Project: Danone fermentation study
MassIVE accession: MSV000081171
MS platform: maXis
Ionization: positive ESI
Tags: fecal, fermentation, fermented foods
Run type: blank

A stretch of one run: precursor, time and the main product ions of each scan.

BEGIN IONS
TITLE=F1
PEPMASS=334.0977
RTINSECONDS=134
150.0633 11
149.0588 100
105.0326 5
END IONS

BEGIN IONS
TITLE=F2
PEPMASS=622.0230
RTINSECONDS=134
622.0280 100
603.1124 9
584.1124 10
578.8337 8
559.9754 9
523.7448 10
505.9448 9
351.9642 9
337.1055 21
318.1707 9
304.9994 13
271.0494 9
245.9375 8
208.9658 11
END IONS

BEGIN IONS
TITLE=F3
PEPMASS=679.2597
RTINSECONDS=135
607.1168 4
594.8448 6
430.9010 4
386.7545 4
366.1529 14
365.1387 100
356.1057 4
338.1103 8
337.1463 5
337.1053 54
225.2031 4
END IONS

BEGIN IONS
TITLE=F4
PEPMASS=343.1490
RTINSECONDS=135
324.7193 4
304.3708 4
164.0788 27
163.0738 100
105.0320 42
END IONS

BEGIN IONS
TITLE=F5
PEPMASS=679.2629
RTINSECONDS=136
648.1503 5
637.5386 9
542.3485 6
486.8248 5
423.9554 7
367.1461 6
366.1392 18
366.0940 6
365.1343 100
338.1041 17
337.1024 94
337.0226 5
319.2260 4
246.9947 5
END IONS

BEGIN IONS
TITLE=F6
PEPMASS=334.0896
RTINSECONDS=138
150.0609 37
149.0586 100
115.9599 5
105.0315 15
END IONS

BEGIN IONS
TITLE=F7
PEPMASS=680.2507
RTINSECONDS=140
368.1465 5
366.1365 35
365.1353 100
338.1068 13
337.1057 57
337.0665 9
329.8513 5
261.0948 4
249.0512 8
END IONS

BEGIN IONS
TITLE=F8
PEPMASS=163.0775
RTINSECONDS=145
163.0757 100
149.0623 10
143.9611 5
141.9707 5
139.9770 8
123.0433 4
107.0165 7
106.0330 7
105.0326 52
102.9711 8
95.0472 6
92.0280 5
85.0277 5
84.9637 7
END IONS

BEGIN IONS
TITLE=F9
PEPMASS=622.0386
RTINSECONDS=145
563.0251 50
540.0120 66
539.3689 57
480.0461 52
456.0067 52
442.9295 79
380.1331 54
373.9592 70
372.8363 59
337.1075 100
334.1867 61
311.9409 52
304.9836 54
287.9453 61
END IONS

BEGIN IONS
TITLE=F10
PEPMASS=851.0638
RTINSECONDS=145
851.0578 7
808.9963 16
808.0022 100
677.0006 8
675.9833 11
583.9779 10
523.9539 8
518.1688 6
451.9607 8
317.9367 8
247.9330 6
221.1200 6
198.0153 6
149.8084 6
END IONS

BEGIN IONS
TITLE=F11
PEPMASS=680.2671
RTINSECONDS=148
366.1425 13
365.1351 100
338.1071 6
337.1015 36
END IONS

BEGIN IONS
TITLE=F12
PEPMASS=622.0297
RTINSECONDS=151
622.0319 100
558.1874 10
539.9954 15
475.9903 8
430.8089 9
337.1128 13
312.3553 10
290.9371 10
247.9739 11
233.1299 10
225.9880 8
213.0514 10
126.0013 10
120.0018 8
END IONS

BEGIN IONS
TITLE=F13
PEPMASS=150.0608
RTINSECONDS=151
150.0622 100
138.9518 8
106.0354 9
105.0321 79
84.9570 13
77.0344 11
END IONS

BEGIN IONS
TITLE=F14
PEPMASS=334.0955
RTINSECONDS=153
334.0961 13
150.0625 20
149.0585 100
105.0328 9
END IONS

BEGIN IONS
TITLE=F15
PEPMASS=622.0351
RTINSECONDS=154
622.0287 100
599.5839 7
558.0140 8
516.5730 6
495.0386 6
461.3938 6
459.8289 8
434.9894 7
337.1038 11
243.9390 10
208.9693 6
179.0090 9
168.9415 6
137.1301 6
END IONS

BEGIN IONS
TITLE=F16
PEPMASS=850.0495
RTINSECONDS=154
850.0449 27
847.9668 7
809.0303 12
808.3793 7
808.0057 100
676.9799 7
675.9860 9
675.9526 7
635.9733 8
523.9484 7
456.8330 6
431.9409 7
383.9851 7
348.9742 6
END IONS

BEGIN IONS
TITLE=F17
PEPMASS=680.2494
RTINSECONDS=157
637.5423 6
367.1494 6
366.1436 9
365.1353 100
365.0945 6
338.1057 11
337.1021 39
END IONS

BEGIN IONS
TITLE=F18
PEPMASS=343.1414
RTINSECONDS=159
164.0766 10
163.0747 100
105.0311 33
91.0544 4
END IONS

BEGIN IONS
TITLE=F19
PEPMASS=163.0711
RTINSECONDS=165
163.0731 100
153.0680 8
118.9758 4
105.0325 25
95.0486 5
89.0629 8
END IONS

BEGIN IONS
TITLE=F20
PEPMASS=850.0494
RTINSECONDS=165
850.0450 31
842.1109 8
808.9951 30
808.0016 100
807.9521 16
676.0020 9
630.3106 7
523.9516 7
522.3533 7
473.1081 7
469.1151 7
451.9579 9
419.1208 7
411.9503 11
END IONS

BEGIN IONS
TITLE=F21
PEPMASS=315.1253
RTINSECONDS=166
150.0609 15
149.0582 100
105.0314 12
END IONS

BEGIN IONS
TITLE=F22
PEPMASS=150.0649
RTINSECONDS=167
150.0638 63
142.0594 8
126.9987 15
107.0388 8
106.0356 28
105.0329 100
98.9994 10
END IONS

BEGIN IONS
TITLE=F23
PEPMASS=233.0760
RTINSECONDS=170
233.0785 100
230.9198 4
226.8656 3
218.1045 5
218.0720 12
215.0222 11
197.0079 8
193.1167 4
191.0635 3
161.0245 6
144.9896 3
105.0297 4
105.0017 3
END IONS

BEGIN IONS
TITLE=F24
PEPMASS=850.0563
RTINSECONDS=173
850.0563 22
809.0003 19
807.9982 100
807.8239 7
773.3062 7
693.9980 7
690.4810 6
675.9572 10
654.7625 7
563.9741 7
323.0022 6
245.9364 11
207.2280 7
184.9503 6
END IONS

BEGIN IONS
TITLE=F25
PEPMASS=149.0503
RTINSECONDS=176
122.0266 9
116.0336 7
108.9183 9
106.0350 16
105.0322 100
104.0768 7
103.9938 9
96.0525 6
77.0222 9
END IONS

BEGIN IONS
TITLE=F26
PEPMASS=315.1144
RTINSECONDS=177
150.0625 10
149.0584 100
105.0322 12
END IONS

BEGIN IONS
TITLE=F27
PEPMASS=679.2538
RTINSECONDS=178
446.9052 4
367.1352 5
366.1306 16
365.1346 100
365.0238 5
338.1084 12
337.1030 58
253.2857 5
215.0201 5
END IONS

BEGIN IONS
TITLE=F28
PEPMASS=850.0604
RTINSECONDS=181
809.0098 26
807.9986 100
676.9176 10
675.9744 19
655.9814 19
647.1481 10
582.8561 9
451.9501 11
431.9489 10
360.9366 11
359.9465 10
185.9459 10
173.9962 10
161.0337 17
END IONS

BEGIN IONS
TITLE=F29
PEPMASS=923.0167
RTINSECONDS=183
923.0124 100
790.9895 8
789.9908 54
677.9756 34
565.9610 11
545.9587 7
453.9499 9
433.9462 8
341.9341 5
321.9290 14
299.9262 4
247.9326 13
245.9365 6
229.9212 5
END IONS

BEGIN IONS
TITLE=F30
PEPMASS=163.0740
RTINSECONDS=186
163.0737 100
151.0597 9
148.0560 8
139.9832 7
139.0519 10
137.0538 6
119.9720 8
115.9801 5
106.0339 6
105.0318 64
100.9871 8
77.0375 9
END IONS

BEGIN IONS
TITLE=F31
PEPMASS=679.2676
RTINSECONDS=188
518.2601 5
513.4193 5
482.7807 5
477.4935 5
438.0078 5
434.5213 4
387.9868 5
385.0576 5
366.1367 12
365.1369 100
339.1069 5
338.1029 20
337.1021 86
337.0654 5
END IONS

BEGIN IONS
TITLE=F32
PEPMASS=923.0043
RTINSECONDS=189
923.0151 100
790.9819 8
789.9896 58
678.9764 6
677.9769 37
565.9603 16
545.9548 10
453.9495 7
341.9348 6
321.9287 13
319.9291 7
250.9106 6
247.9314 14
229.9216 5
END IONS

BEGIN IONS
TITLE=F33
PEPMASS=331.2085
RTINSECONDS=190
331.2084 83
329.1978 5
150.0630 4
149.0593 100
END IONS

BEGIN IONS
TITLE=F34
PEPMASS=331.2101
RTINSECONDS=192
331.2088 58
329.1947 9
150.0586 8
149.0588 100
149.0308 4
105.0316 9
END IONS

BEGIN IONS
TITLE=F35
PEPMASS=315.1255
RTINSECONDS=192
150.0630 12
149.0588 100
105.0340 12
END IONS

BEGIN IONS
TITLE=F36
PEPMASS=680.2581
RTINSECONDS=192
556.5069 5
507.9127 5
367.1426 7
366.1407 22
365.1358 100
338.1110 14
337.1035 60
243.1018 6
151.0078 4
END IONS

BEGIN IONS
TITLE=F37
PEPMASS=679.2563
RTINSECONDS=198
366.1389 21
365.1349 100
365.0896 6
338.1031 14
337.1027 47
337.0456 6
END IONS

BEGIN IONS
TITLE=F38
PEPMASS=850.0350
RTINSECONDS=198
850.0471 25
809.0067 11
807.9935 100
746.0911 6
675.9857 18
557.1516 6
518.3834 8
429.9379 5
391.9378 5
390.9764 6
245.9310 10
228.9086 6
173.9871 9
157.0856 6
END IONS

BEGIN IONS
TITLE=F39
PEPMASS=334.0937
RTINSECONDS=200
334.0916 16
330.8319 5
286.8950 4
215.0256 5
154.9418 5
150.0625 12
149.0591 100
130.9973 5
105.0322 5
END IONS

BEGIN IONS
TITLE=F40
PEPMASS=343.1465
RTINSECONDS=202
164.0771 11
163.0745 100
105.0323 24
END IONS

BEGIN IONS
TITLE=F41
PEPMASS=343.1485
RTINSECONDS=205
164.0743 10
163.0738 100
105.0333 36
END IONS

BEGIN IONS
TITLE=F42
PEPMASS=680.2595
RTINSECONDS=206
366.1339 27
365.1364 100
338.1134 6
337.1067 50
326.8312 4
END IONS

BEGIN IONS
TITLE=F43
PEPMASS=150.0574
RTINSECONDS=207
138.0074 11
127.9695 7
106.0190 11
105.0328 100
89.0599 9
77.0341 10
END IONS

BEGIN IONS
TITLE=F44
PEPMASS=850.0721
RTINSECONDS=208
808.9983 56
808.0082 100
675.9725 16
657.8522 9
608.6776 9
575.5507 8
478.9149 10
451.9506 11
336.9248 9
317.0637 9
316.9846 10
305.0545 8
299.9389 9
161.9459 8
END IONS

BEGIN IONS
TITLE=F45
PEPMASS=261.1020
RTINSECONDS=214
257.9915 79
247.1158 82
238.9327 70
218.0626 100
215.0202 48
200.2007 79
198.0154 85
191.0939 73
184.9738 79
115.0371 76
96.0843 67
END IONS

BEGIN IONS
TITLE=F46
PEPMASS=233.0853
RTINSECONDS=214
215.0252 33
213.0178 40
211.9269 54
209.0619 32
197.0181 54
193.0934 49
192.9194 41
179.0030 33
154.9888 32
145.0116 35
133.9901 43
105.0324 100
99.0753 44
95.0865 32
END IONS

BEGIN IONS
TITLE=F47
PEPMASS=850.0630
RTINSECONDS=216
809.0059 31
807.9957 100
708.8030 9
675.9557 10
563.9500 12
452.9208 10
451.9533 10
370.1327 9
367.1426 9
364.0309 10
339.1055 10
337.1122 12
247.9301 11
97.0611 9
END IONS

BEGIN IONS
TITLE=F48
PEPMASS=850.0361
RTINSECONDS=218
834.2580 7
809.0025 11
807.9996 100
807.1174 6
679.0059 6
653.5449 6
586.3243 10
583.9914 6
482.9450 5
472.9336 8
441.9917 5
408.8155 7
391.8654 6
173.1037 5
END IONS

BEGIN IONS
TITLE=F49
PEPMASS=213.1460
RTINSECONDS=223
213.1464 100
207.0232 10
201.0129 7
197.0150 14
195.0693 8
182.9173 7
172.9673 10
151.0611 7
150.0618 33
149.9346 9
149.0550 19
143.9933 7
135.0947 9
105.0332 8
END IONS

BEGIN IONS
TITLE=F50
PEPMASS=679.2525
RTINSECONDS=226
367.1370 7
366.1401 22
365.1352 100
365.0909 12
338.1066 16
337.1046 43
END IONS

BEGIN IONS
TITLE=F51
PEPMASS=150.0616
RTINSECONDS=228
150.0584 60
132.0027 8
122.0212 9
121.0293 8
106.0341 6
105.0329 100
104.0060 6
80.9927 10
77.0371 7
END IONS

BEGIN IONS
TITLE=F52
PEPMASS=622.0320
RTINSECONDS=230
622.0269 100
579.4692 12
540.9991 11
540.0039 15
455.9862 10
430.0191 12
356.9655 11
337.1127 22
331.9537 12
245.9344 22
215.0277 13
211.9058 10
149.0607 12
122.9895 11
END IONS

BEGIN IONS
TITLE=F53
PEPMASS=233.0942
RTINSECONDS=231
218.0506 32
216.1339 19
215.0130 37
210.0673 42
209.0648 100
206.9753 37
206.0570 40
187.0284 30
180.0063 21
163.0537 21
141.9563 32
131.9732 26
105.0317 57
81.0669 27
END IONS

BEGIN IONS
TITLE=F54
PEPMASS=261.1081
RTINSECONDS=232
261.1102 100
251.9966 6
249.0436 14
243.0972 6
237.0455 6
222.0366 9
221.9825 7
163.0261 5
161.0044 5
135.9751 5
133.0745 7
120.0287 5
113.9926 5
90.9746 5
END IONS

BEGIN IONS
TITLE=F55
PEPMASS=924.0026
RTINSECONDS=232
922.0098 100
789.9883 11
677.9742 7
END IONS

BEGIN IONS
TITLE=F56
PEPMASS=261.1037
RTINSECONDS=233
250.1165 100
227.0088 39
221.0127 56
216.0272 59
118.9161 68
101.0603 44
END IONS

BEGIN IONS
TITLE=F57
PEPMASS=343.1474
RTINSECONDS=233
303.1206 4
244.1422 5
165.0841 5
164.0780 12
163.0744 100
154.9402 4
108.8777 5
105.0324 24
END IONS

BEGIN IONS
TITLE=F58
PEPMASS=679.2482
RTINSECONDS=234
599.8500 4
366.1353 20
365.1349 100
338.1117 7
337.1052 53
234.9017 4
END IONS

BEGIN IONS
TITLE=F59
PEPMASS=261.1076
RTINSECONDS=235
261.1090 100
239.0457 10
213.9785 8
205.0063 6
178.0887 35
148.9007 6
127.9863 8
118.9120 7
END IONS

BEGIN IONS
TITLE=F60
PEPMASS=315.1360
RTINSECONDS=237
150.0630 14
149.0585 100
105.0327 11
END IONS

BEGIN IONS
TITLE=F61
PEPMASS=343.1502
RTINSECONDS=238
164.0785 10
163.0748 100
105.0307 29
END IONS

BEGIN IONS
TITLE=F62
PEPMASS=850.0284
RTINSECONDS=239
850.0381 40
809.0036 21
808.0010 100
730.1667 9
675.9891 9
655.9537 10
586.5714 10
581.9919 10
574.0189 9
543.9517 11
480.3437 9
451.9489 18
245.1219 9
111.9762 10
END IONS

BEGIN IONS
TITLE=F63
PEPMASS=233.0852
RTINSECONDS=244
228.0202 25
215.9025 13
215.0272 55
209.0647 100
197.0122 17
167.0196 18
163.0782 19
160.9954 15
157.0374 18
154.9441 19
150.9851 15
137.0549 24
105.0306 74
END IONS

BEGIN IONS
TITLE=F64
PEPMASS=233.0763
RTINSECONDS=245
233.0785 100
225.0445 3
219.0762 5
218.0631 5
215.0256 12
209.0626 8
209.0126 4
206.9374 3
197.0136 4
178.9857 4
165.0816 2
136.0055 4
105.0293 6
END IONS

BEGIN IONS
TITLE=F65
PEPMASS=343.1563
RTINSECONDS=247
309.0154 4
164.0785 12
163.0737 100
105.0330 13
END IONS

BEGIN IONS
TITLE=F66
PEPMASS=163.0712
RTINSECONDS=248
163.0737 100
160.9865 5
140.0005 4
139.9738 6
139.0001 5
106.0407 5
105.0324 55
98.9822 9
83.0603 4
END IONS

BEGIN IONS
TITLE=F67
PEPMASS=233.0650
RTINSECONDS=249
215.9912 49
215.0078 46
209.0863 28
209.0652 40
207.0164 28
197.0106 100
189.0846 26
179.0003 82
177.0591 72
176.0172 31
160.9727 34
154.8609 51
105.0335 69
99.9847 32
END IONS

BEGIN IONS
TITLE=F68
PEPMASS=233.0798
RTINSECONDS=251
233.0770 100
215.0251 3
211.9740 3
209.0683 3
207.9494 3
197.0164 12
192.9741 3
188.9203 2
178.9964 3
174.1263 2
171.1349 3
163.0695 6
136.9309 4
105.0320 7
END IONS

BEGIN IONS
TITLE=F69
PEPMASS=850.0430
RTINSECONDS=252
850.0527 36
813.1978 15
810.0002 13
809.0090 32
807.9986 100
736.9178 14
675.9709 15
593.9893 11
575.5007 18
559.0289 11
543.9580 15
460.8018 11
373.0998 14
245.9331 16
END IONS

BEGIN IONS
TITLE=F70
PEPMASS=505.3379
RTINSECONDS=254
505.3361 100
503.2519 7
491.1561 9
474.9765 7
452.9867 9
427.2318 8
419.1100 8
388.9792 7
378.0579 8
340.0172 7
338.1190 6
332.9383 11
267.9722 9
249.9521 8
END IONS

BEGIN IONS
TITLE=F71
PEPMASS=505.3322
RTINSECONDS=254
505.3322 100
499.0883 5
485.0659 5
469.0875 4
399.0360 5
394.8188 5
385.9263 6
339.1393 4
338.1008 4
307.0572 4
296.0569 4
229.9201 4
153.9031 5
99.9849 6
END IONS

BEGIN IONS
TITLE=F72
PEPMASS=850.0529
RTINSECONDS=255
850.0548 36
820.4748 6
809.0126 23
807.9970 100
675.9927 12
655.9767 7
608.8243 10
543.9666 7
472.9413 9
441.8438 9
341.0253 7
337.1053 10
215.0538 6
135.1185 6
END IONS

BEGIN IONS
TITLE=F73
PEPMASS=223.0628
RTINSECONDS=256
223.0649 83
209.0095 100
207.0320 49
190.9971 25
190.9613 25
172.9503 32
169.0383 32
164.0709 32
154.9370 27
153.0659 48
136.9286 57
115.0007 27
111.1111 33
105.0223 37
END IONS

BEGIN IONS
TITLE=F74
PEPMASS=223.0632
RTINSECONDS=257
223.0633 100
215.0145 8
210.0516 8
209.0148 9
207.0369 13
198.9864 7
197.0112 8
196.9766 7
191.0055 9
172.1176 9
159.9733 7
158.9299 7
118.9165 8
105.0300 19
END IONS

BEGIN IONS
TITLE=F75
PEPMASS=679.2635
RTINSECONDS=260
366.1362 42
365.1346 100
361.2942 4
338.1092 15
337.1038 64
END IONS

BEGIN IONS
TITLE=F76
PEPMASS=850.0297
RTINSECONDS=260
809.0082 12
807.9976 100
695.9989 8
675.9688 12
563.9875 8
543.9702 8
486.6886 7
391.1058 8
337.1140 12
319.9281 8
247.9336 9
194.9156 9
175.9875 7
81.0317 15
END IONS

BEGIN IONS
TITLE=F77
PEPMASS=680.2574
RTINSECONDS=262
367.1462 6
366.1398 38
365.1343 100
338.1123 12
337.1033 68
192.8802 5
END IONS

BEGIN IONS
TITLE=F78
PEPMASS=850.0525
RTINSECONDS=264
850.0461 19
810.7196 6
808.9964 13
808.0020 100
685.7902 6
675.9833 9
597.1555 6
506.8099 6
492.9906 9
362.7971 6
360.9444 6
357.9436 5
174.9626 7
125.0578 6
END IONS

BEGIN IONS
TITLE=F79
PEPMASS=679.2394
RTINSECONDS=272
366.1382 25
365.1358 100
338.1072 12
337.1034 37
END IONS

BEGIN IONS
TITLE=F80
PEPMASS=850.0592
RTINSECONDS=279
809.0028 20
807.9954 100
732.8403 7
719.3795 8
675.9577 7
451.9510 8
431.9589 12
411.9461 7
365.1403 9
339.8888 7
319.9328 7
237.1480 11
209.1281 9
137.0533 7
END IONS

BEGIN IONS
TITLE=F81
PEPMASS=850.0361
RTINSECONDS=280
850.0324 15
847.0038 8
825.0239 10
809.0366 19
809.0006 24
808.0045 100
807.9352 12
695.9961 10
695.9725 8
482.1466 11
412.9147 8
337.1002 11
332.0200 8
91.0554 7
END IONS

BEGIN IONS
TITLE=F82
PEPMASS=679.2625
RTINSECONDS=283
366.1398 24
365.1357 100
338.1087 9
337.1030 45
END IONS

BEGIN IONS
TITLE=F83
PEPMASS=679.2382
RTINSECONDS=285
654.3793 4
543.0342 5
511.0664 5
453.1442 4
410.4447 4
367.1468 4
366.1428 34
365.1355 100
344.9608 4
338.1158 15
337.1009 39
273.9616 4
114.0516 5
END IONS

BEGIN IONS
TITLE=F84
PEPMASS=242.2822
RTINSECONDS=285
242.2819 100
237.0665 6
178.9848 5
177.1642 6
148.0129 6
136.9275 8
133.9750 5
105.0322 14
84.9586 6
END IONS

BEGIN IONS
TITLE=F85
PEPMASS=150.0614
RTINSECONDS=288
150.0632 100
105.0317 87
77.0349 17
END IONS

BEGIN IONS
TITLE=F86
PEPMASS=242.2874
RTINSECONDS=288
230.9585 81
223.1667 56
219.9549 83
181.1194 61
179.0223 56
164.1148 61
160.9997 100
130.9636 75
115.9651 61
101.0901 78
85.0994 53
END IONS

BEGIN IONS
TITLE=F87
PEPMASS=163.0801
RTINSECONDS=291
154.0730 20
151.0892 11
117.9740 12
105.0302 100
93.0659 18
END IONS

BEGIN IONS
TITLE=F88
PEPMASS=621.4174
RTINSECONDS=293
621.4126 100
577.0087 12
561.4827 12
515.9503 14
513.1736 19
455.4691 13
451.0384 13
420.2848 13
355.9377 13
351.9680 15
350.9495 12
344.8973 13
337.1105 19
131.9499 13
END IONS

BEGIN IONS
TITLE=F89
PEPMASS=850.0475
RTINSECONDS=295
850.0461 12
809.9911 15
809.0012 16
807.9971 100
807.9211 14
771.7609 9
687.9758 13
675.9821 8
611.1193 8
537.0445 8
428.0979 8
411.9432 8
393.0836 8
128.0773 8
END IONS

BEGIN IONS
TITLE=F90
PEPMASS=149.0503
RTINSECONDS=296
105.0330 100
95.0473 7
END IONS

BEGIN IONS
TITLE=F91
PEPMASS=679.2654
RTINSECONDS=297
612.9991 5
419.9718 4
366.1386 18
365.1369 100
338.1139 11
337.1051 67
END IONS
